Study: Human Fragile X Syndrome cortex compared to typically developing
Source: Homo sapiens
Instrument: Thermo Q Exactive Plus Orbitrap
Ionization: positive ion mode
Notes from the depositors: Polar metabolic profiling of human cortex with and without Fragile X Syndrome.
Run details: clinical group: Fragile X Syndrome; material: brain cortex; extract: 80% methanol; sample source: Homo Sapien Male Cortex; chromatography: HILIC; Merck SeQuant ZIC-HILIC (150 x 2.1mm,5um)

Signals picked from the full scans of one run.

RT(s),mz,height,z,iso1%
682,250.038,1.4e5,-,-
682,840.548,1.2e5,-,-
682,130.086,1.2e5,-,-
682,932.661,1.2e5,-,-
682,164.921,9.1e4,-,-
682,987.702,7.1e4,-,-
682,277.199,6.8e4,-,-
682,112.087,6.1e4,-,-
684,884.524,2.1e5,-,-
684,933.442,1.2e5,-,-
684,659.670,9.9e4,-,-
684,144.138,8.8e4,-,-
684,714.893,7.0e4,-,-
684,456.123,6.8e4,-,-
684,339.264,6.7e4,-,-
684,110.060,5.1e4,-,-
685,933.053,1.1e5,-,-
687,369.249,1.5e5,-,-
687,659.747,1.4e5,-,-
687,659.826,1.1e5,-,-
691,218.150,4.1e5,-,-
691,670.776,2.9e5,-,-
691,191.139,2.7e5,-,-
691,616.445,1.9e5,-,-
691,735.398,1.4e5,-,-
692,735.593,4.1e5,-,-
692,651.583,3.1e5,-,-
692,786.357,2.3e5,-,-
692,633.679,1.8e5,-,-
692,912.013,1.5e5,-,-
692,814.154,1.5e5,-,-
694,691.103,6.2e5,-,-
694,691.042,5.5e5,-,-
694,691.134,4.9e5,-,-
694,651.727,4.3e5,-,-
694,712.731,4.1e5,-,-
694,844.383,3.9e5,-,-
694,712.856,2.9e5,-,-
694,712.763,2.9e5,-,-
694,814.406,2.9e5,-,-
